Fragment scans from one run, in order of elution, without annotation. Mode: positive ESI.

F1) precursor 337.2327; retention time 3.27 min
vs, over 70%:
105.0351 195.0976 335.1350 335.1790
s, 30 to 70%:
95.0488 109.1024 110.0995 121.0952 128.0630 153.0924 155.0827 166.0818 169.0726 181.0488 194.0297 197.0715 201.1170 220.0724 222.1153 227.1760 237.1116 263.1241 265.1437 276.1935 277.1454 281.1354 283.0289 283.0891 289.1023 301.1526 302.1507 319.1917 320.1632
m, 10 to 30%:
231.1093

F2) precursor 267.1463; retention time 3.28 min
vs, over 70%:
265.1417
s, 30 to 70%:
99.0474 107.0848 123.0769 125.0902 139.0443 152.0570 191.1073 227.0316 231.1327 233.1543 245.0480 249.1180 249.1504 249.1877 251.1598
m, 10 to 30%:
121.0602 125.0581 129.0686 130.0644 131.0891 137.0612 146.0997 153.0910 157.0575 162.1060 176.1860 177.0871 184.1043 199.0892 202.0967 213.1228 233.2302 238.0771 250.1830 256.0637

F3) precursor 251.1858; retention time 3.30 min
vs, over 70%:
249.1478
s, 30 to 70%:
133.1004 163.1099 249.1036
m, 10 to 30%:
95.0487 97.9649 107.0847 109.0836 112.0482 115.0545 125.0322 127.1129 132.0720 139.0090 139.0794 148.1205 149.0609 153.1277 156.0647 167.1365 170.0746 178.0806 180.0708 186.0428 187.1129 193.0780 196.0789 205.0868 206.1074 219.0970 225.0496 228.1222 229.0914 231.1757 232.1017 237.1023

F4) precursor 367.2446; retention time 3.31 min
vs, over 70%:
365.1353
s, 30 to 70%:
251.1237
m, 10 to 30%:
265.1404 293.1310 309.1664 310.1731 365.1905
w, up to 10%:
90.9532 122.0356 124.9967 126.0236 129.0911 133.1023 142.0662 157.0848 159.0045 160.9913 163.1429 164.1068 173.0618 179.1009 191.0746 192.0901 193.1139 215.0835 221.1177 223.0942 252.0133 261.0799 263.0981 286.1415 315.1938 332.1989 349.1961 350.2458 357.1600

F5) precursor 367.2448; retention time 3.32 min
vs, over 70%:
365.1352
m, 10 to 30%:
251.1236 291.1563 309.1656 365.1907
w, up to 10%:
166.9952 169.0856 173.0514 185.1165 186.0863 195.1020 198.9993 207.1340 216.1171 233.1147 252.1234 258.1135 268.9714 273.1507 305.1859 310.1714 331.1786 349.1972 350.2387 351.2057 351.2514

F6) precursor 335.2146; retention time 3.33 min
vs, over 70%:
118.0686 149.0602 197.0603 239.0905 279.0922 279.1244 289.1294
s, 30 to 70%:
105.0374 106.0360 109.0629 138.1033 151.0717 159.1174 163.1150 170.0643 178.0541 182.0856 195.0308 195.0678 195.0993 196.0484 201.1311 202.1560 239.0567 242.1439 244.1095 273.1155 273.1418 277.0729 278.1032 299.1787 314.0900 317.0393 317.2057 318.1448 319.1528

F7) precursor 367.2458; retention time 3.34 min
vs, over 70%:
365.1347
s, 30 to 70%:
251.1241 365.1942
m, 10 to 30%:
293.1317 309.1656
w, up to 10%:
91.0557 98.0713 120.0815 137.0932 169.1012 182.1662 185.1139 250.8219 252.1267 255.1736 291.1570 310.1725 331.2468 348.1729 349.2050

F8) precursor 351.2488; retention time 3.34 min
vs, over 70%:
349.1711
s, 30 to 70%:
111.0425 131.0856 154.0273 179.1085 209.0900 212.0792 235.0946 251.1653 258.1136 293.1382 295.1491 315.1918
m, 10 to 30%:
101.0611 107.0561 115.0527 127.1131 144.0569 147.9804 153.0492 172.1086 189.0573 192.1069 199.0836 204.1456 215.0138 276.1307 277.1060 293.1185 305.1642 309.1349 317.1316 319.1495 321.1739 335.2150 347.1682

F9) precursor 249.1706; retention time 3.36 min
vs, over 70%:
199.0734 207.0564
s, 30 to 70%:
96.0907 104.8661 105.0362 105.0698 113.0968 123.0504 123.0784 135.0779 137.0579 143.0896 145.0633 147.0795 157.0650 159.0447 163.1075 167.0724 177.0712 179.0239 189.0918 191.1133 194.1239 201.1058 202.0459 203.0727 207.0879 209.0755 211.0669 211.0900 215.0342 220.0968 231.1007 232.1579 247.0872

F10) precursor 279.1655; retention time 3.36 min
vs, over 70%:
211.0753 225.0901
m, 10 to 30%:
103.0527 105.0316 105.0698 115.0538 117.0038 118.0672 123.0658 128.0625 131.0459 133.0660 137.0926 141.0735 149.0991 153.0718 155.0208 160.0518 165.0718 176.0567 178.0993 186.1064 189.0682 192.0903 195.0988 199.1172 200.0864 201.1284 207.0993 221.1161 222.1065 223.0721 232.1711 233.1665 237.0913 241.0839

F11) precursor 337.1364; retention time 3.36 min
vs, over 70%:
335.1819
m, 10 to 30%:
109.0651 112.0883 117.0016 137.0958 151.1120 161.0950 163.0719 165.0763 165.1223 169.0649 179.0079 179.1090 182.0562 187.1076 192.0931 196.1264 199.1154 199.1453 203.0929 205.1154 207.1365 210.0715 223.0885 241.1333 247.1135 249.9660 251.1526 277.0730 277.1227 279.0657 280.1163 297.0744 297.1601 299.1392 325.1234

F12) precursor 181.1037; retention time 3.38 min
vs, over 70%:
105.0336
m, 10 to 30%:
106.0345 123.0441 163.0736
w, up to 10%:
93.0703 97.9689 98.0634 101.9907 105.0655 107.0354 107.0697 107.0910 109.1003 115.0057 123.0824 133.1003 137.1330 138.0636 139.0044 141.9597 153.1451 155.0728 156.0449 156.1354 159.0698 161.0571 163.0262 163.1333 165.0892 171.9963 172.0902 175.0871 179.1023

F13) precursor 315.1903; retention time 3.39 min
vs, over 70%:
149.0592
m, 10 to 30%:
105.0344 150.0640 279.1391
w, up to 10%:
96.0789 105.0120 109.0645 128.0766 129.0665 133.0703 139.0795 147.1132 149.0294 151.1145 158.1208 159.0773 162.0958 171.0979 173.1299 193.0947 201.0014 201.0268 202.0797 212.0802 219.1767 223.1379 227.1396 237.1070 243.1041 280.1468 281.1341 281.1776 293.1516 295.1908 298.1960 313.1090

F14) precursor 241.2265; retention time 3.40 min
vs, over 70%:
239.0890
s, 30 to 70%:
163.0734 207.1343 223.1300 225.1482
m, 10 to 30%:
92.0583 105.0331 105.0575 113.9590 117.0683 123.0768 137.1004 137.1330 150.9849 151.1095 155.0396 159.0823 162.1034 177.1322 187.0297 191.0610 193.0836 195.1030 197.0659 205.1239 209.0984 209.1516 210.1521 212.0472 219.1148 221.1326 223.1804 226.1099 229.0314 238.9460 239.1579

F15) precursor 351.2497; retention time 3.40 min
vs, over 70%:
235.0945
s, 30 to 70%:
107.0839 114.0546 117.0726 129.0934 142.0947 149.0537 151.0788 155.0381 161.0949 167.1032 176.9627 206.1475 214.0759 217.1473 223.1478 225.1154 227.1486 247.0322 250.1326 255.0813 266.1159 271.1265 274.2208 285.1134 290.1174 291.1547 292.1530 293.1387 297.2216 309.1481 322.1186 340.1573 349.1599 349.1748 349.1886

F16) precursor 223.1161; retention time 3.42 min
vs, over 70%:
205.0866 207.1360
s, 30 to 70%:
95.0539 110.0473 115.0505 121.0623 137.0981 139.0747 141.0726 153.0884 155.0579 159.0797 160.0668 161.1245 163.1037 164.0585 171.1108 172.0562 173.0461 179.0663 179.1076 181.0300 184.1978 187.1265 191.1461 194.2457 196.0678 201.0972 205.0128 205.1225 205.9705 207.1021 212.9863 221.0261 221.1216

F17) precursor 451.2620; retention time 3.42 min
vs, over 70%:
217.1054
s, 30 to 70%:
111.0449 173.0807 433.2087 451.2568
m, 10 to 30%:
92.0583 113.0608 123.0834 133.0862 139.1357 155.0691 199.0907 218.1055 224.0932 225.1107 259.1526 261.1303 315.1868 345.1495 350.1417 354.6843 389.1828 390.1884 414.3717 418.2135 434.2069 449.2127 449.2465
w, up to 10%:
137.0562 176.1172 249.1459 261.0960 333.1817 349.1416 350.0822 359.2297

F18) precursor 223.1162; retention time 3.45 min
vs, over 70%:
207.1381
s, 30 to 70%:
91.0709 94.0723 95.0526 95.0856 99.0068 100.0422 103.0516 105.0323 109.0276 115.0417 116.8468 119.0298 119.0862 121.0657 133.0702 133.0996 133.1184 135.1102 137.0930 139.1170 141.0926 145.0226 147.0868 151.1100 155.1000 163.0237 164.0764 170.0539 171.0328 177.0950 179.1060 180.0976 184.0522 186.1188 194.2153

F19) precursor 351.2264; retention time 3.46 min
vs, over 70%:
181.1329 349.2000
s, 30 to 70%:
154.1249 155.0340 170.0596 171.0648 221.0806 225.1083 253.1042 349.1623
m, 10 to 30%:
105.0371 105.0677 107.0498 111.0423 113.0608 117.0683 132.1016 139.0432 142.0236 155.1263 171.0952 183.1012 185.0219 192.1042 193.0867 193.1312 203.1099 204.0801 215.0778 223.0926 226.1156 237.0780 249.1022 253.0530 275.0432 300.1597

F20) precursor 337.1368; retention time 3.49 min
vs, over 70%:
335.1841
s, 30 to 70%:
335.1482
m, 10 to 30%:
96.0848 111.0823 114.1013 115.0591 116.9995 118.0557 125.0991 151.0730 159.0723 168.1020 172.1320 173.0279 183.0959 189.1749 193.0561 193.1210 205.1553 218.1271 221.0795 225.1274 227.0618 235.1227 237.1557 251.1053 289.1430 293.2144 302.1508 304.1171 317.1775 317.2165 319.1921 321.2201 331.7173 335.2794

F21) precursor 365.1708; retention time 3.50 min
vs, over 70%:
243.1351 363.1734 363.2199
s, 30 to 70%:
93.0128 105.0372 120.0821 135.1149 137.0656 139.1147 142.9612 147.0795 147.1181 164.0764 167.1109 192.0958 195.0944 201.1594 208.0992 208.1393 213.1025 214.9759 221.0558 225.0976 232.0747 252.1051 264.1573 272.1373 279.1255 291.1859 295.1515 297.1189 314.1783 331.1816 342.1884 347.2308 349.2017

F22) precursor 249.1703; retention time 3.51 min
vs, over 70%:
185.0868 247.0831
s, 30 to 70%:
101.0611 105.0392 109.1022 115.0804 129.0347 131.0869 133.1115 134.0722 137.0306 153.0909 159.1174 174.0756 177.0609 185.1084 196.0985 197.1329 199.0386 203.0929 207.1029 208.9576 211.0621 213.1257 215.0953 229.0863 231.1063 247.1385

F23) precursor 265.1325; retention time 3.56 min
vs, over 70%:
173.0600 190.0612 205.0862
s, 30 to 70%:
115.0544 145.0644 206.0873 217.0866 223.0920 235.0933
m, 10 to 30%:
109.0235 121.0667 127.0531 144.0557 146.9275 147.0449 159.1174 160.0467 163.8828 168.0529 174.0613 185.0948 187.0708 189.0891 189.1283 193.1416 203.0711 207.1422 209.1172 213.1372 217.1152 218.0957 231.0912 245.1346 247.1321 252.1302 263.1300

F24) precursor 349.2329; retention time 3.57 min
vs, over 70%:
313.1635 347.1812
s, 30 to 70%:
105.0779 107.0457 107.0889 119.0870 121.0602 123.0792 141.0962 143.1072 147.0408 179.1036 185.1096 189.0626 190.1030 193.1637 195.1057 197.0463 203.1353 209.1197 228.0909 229.1487 235.0738 238.0617 246.1485 247.0884 266.1418 275.2061 291.1648 295.1565 297.1770 311.0668 313.2089 331.1706 347.0382 347.1383

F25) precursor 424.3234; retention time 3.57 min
vs, over 70%:
110.0725 223.0931 225.1082 316.1053 409.1643
s, 30 to 70%:
107.0848 116.0550 124.9856 132.0903 149.0634 161.0974 170.0954 173.0618 173.1325 179.9188 187.0776 188.0988 191.0664 191.0994 205.1182 208.1077 217.1180 234.0841 235.1531 260.1459 261.1474 277.1490 300.0873 307.1515 309.1658 327.2347 355.6698 378.1881 397.2297 404.0990 421.2433

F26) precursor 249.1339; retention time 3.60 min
vs, over 70%:
132.0789 160.1298 175.0640 179.0717 187.1211 189.1234 192.0792 195.1530 198.0636 213.1140 214.1154 218.7764 220.1019 232.0776 235.1134 238.1690 241.1116 247.0780 247.1384
s, 30 to 70%:
92.0583 107.0868 124.0870 127.1107 135.0408 148.9881 167.1417 173.0749 189.1638 206.0704 207.0563 207.0936 209.0639 217.0863 220.0311 247.0443 247.1697

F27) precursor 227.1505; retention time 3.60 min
vs, over 70%:
163.1108 209.1157
s, 30 to 70%:
135.1168 181.1221
m, 10 to 30%:
107.0854 121.0973 149.0587 164.1122 182.1242 209.0790 210.1187
w, up to 10%:
93.0729 95.0851 97.0262 97.0646 99.0434 109.0629 109.0997 115.0554 119.0859 121.0680 125.0604 128.9940 136.1187 137.0913 143.1014 145.0993 149.0949 150.0661 150.1359 151.0413 151.0723 163.1480 165.1181 209.1525 221.0764

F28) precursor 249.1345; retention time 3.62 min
vs, over 70%:
247.1122
s, 30 to 70%:
105.0351 105.0698 107.0807 109.0651 119.0906 125.0972 128.0631 131.0850 135.0663 155.0852 161.0924 163.0212 170.1162 177.1612 179.0026 187.0913 189.0956 189.1256 203.0731 205.0500 206.1647 207.0307 211.0611 213.1286 215.1045 218.1036 221.1150 223.0231 227.1127 230.1160 231.1729 232.0868 234.0325 236.1085 247.1313

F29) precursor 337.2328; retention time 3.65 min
vs, over 70%:
105.0722 152.1158 215.0312 311.6880 335.1827
s, 30 to 70%:
114.9503 133.0634 139.0420 143.1039 146.1069 149.1023 150.0653 154.0717 163.1075 172.1894 193.0588 200.1117 214.0265 223.0944 223.1300 231.1003 241.1611 243.1444 251.9441 268.1113 287.1651 290.8495 293.1225 303.1193 313.0690 317.1881 318.1693 319.1991 319.2453 323.1802 335.1010

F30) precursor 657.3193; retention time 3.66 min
vs, over 70%:
181.0491
s, 30 to 70%:
343.1014
m, 10 to 30%:
149.0586 153.0565 182.0500 199.0570 215.0778 344.1049 385.1296 655.3889
w, up to 10%:
107.0491 133.0623 140.0482 159.0397 184.0684 215.1034 225.1243 256.1622 297.1497 298.1513 315.1573 317.1668 319.1413 321.1466 325.0918 339.1573 368.2263 475.2726 494.1520 525.7720 573.7135 580.7118 587.4730 596.3642 608.2217 655.1893

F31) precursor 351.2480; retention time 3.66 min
vs, over 70%:
349.1955
s, 30 to 70%:
109.0629 153.0968 165.1248 256.1304 259.1840 275.1548 285.1134 322.1151 349.1631
m, 10 to 30%:
99.0424 127.0749 135.0848 143.1062 145.0657 147.1180 151.0916 164.1171 165.0993 173.0540 173.0963 189.1256 204.0631 204.1057 221.1178 223.1315 226.0322 246.2203 259.0855 291.0699 307.1819 317.1799 317.2105 319.0463 320.0842 336.2193

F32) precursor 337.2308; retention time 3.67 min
vs, over 70%:
335.1802 335.2168
s, 30 to 70%:
316.0487 317.2116 321.1876 335.1439
m, 10 to 30%:
97.8685 98.9890 105.0371 106.9429 107.0498 128.0607 139.0747 152.0652 163.0718 171.1212 173.1324 178.0912 179.0664 198.0636 209.1501 213.1691 219.1059 234.1236 249.1555 251.1506 253.1004 255.0559 262.1992 264.1183 291.1275 299.1993 315.1092 319.2451 320.2015 331.1560

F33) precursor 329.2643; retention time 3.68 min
vs, over 70%:
149.0593
m, 10 to 30%:
105.0344 155.1148 209.1168 258.1198 277.2218 279.1942 291.1952 294.2263 312.0424
w, up to 10%:
103.0536 107.0457 123.1187 127.0390 132.9968 133.1092 159.1199 165.1299 166.0510 177.1240 181.0825 190.1304 201.1621 211.1014 222.0679 235.1125 238.2120 243.2094 268.0818 284.0902 292.1869 293.1393 295.1881 297.2079 309.2154 311.1849

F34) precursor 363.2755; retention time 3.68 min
vs, over 70%:
143.1060 345.2293
s, 30 to 70%:
106.0400 109.1003 126.0660 134.0974 141.0537 145.0680 155.1049 163.0722 164.0824 167.0697 190.1221 193.0837 193.1195 194.0850 195.1196 204.1397 211.0725 217.1430 218.1504 231.1818 244.0746 246.8946 247.0852 249.1418 251.1115 277.1055 277.1655 297.1873 298.1753 327.2154 347.3235 348.2654 361.1648 361.2017

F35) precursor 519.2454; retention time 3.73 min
vs, over 70%:
245.1515 261.0802 361.1433 447.3087 499.0040 516.2559 517.2768
s, 30 to 70%:
105.0678 125.0991 137.0586 149.0975 151.0363 151.1096 152.9901 156.1071 177.0633 182.1286 210.9774 227.1277 247.1399 259.0601 267.1648 278.0702 278.8068 307.0925 320.1520 359.1547 362.0318 363.1525 390.1917 445.1708 449.5445 466.3142 499.2188 507.9837 512.2647

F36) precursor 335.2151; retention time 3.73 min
vs, over 70%:
149.0617 333.1609
s, 30 to 70%:
99.0425 104.0796 105.0657 109.0651 113.0990 136.0108 137.1354 144.0593 145.0346 147.1133 150.0620 151.0803 160.9915 165.0891 178.0890 184.0712 205.0956 211.0958 214.0964 217.0918 217.1211 217.1562 227.1937 237.1179 249.0741 249.0992 262.1833 281.2004 296.1807 299.1617 302.1716 333.1204 333.1962

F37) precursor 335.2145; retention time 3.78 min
vs, over 70%:
166.0868 333.1661
s, 30 to 70%:
104.0734 106.0359 113.0608 122.1081 125.0955 147.0818 154.1308 175.0370 175.1475 181.0835 199.1059 203.1494 205.1105 207.1020 208.1076 226.0799 235.0860 246.1204 247.1884 253.1415 270.1269 271.1835 272.1699 277.0364 278.1097 279.2349 281.2087 290.1715 296.1085 298.2185 314.6610 316.1971 320.1888 333.1993

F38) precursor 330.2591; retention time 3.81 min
vs, over 70%:
149.0591
s, 30 to 70%:
295.1899
m, 10 to 30%:
97.0618 105.0347 131.0845 150.0671 167.0698 209.1179 277.1783
w, up to 10%:
94.0704 97.0990 121.0646 123.0416 125.0946 133.1001 135.1171 149.0974 155.1025 183.1416 186.0592 191.1078 210.1184 211.1015 215.0604 233.1208 239.1582 251.1651 257.1625 259.0664 261.1540 272.1176 272.2226 277.0962 295.0422 306.0306 313.2027

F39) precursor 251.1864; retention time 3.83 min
vs, over 70%:
249.1443
s, 30 to 70%:
105.0340 233.1556
m, 10 to 30%:
95.0856 112.9890 147.0144 161.0672 162.0629 169.0261 177.0950 189.1229 190.0893 191.0693 195.0891 202.0543 228.0755 230.2427 235.1254

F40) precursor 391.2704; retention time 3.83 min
vs, over 70%:
231.1228 245.1349 373.2246
s, 30 to 70%:
195.1060 217.1407 223.0770 355.2101 356.2108
m, 10 to 30%:
99.0424 105.0350 106.0413 107.0861 123.0439 125.0924 133.1070 143.1062 157.0475 157.0851 171.1041 175.1037 177.0918 199.0611 201.0963 203.1283 204.1283 207.0936 213.1115 217.0823 225.0802 241.0870 249.0238 272.1176 283.1159 354.2700 374.2245 389.1931

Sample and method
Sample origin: Homo sapiens
Mass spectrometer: maXis
Material: skin swab
Project: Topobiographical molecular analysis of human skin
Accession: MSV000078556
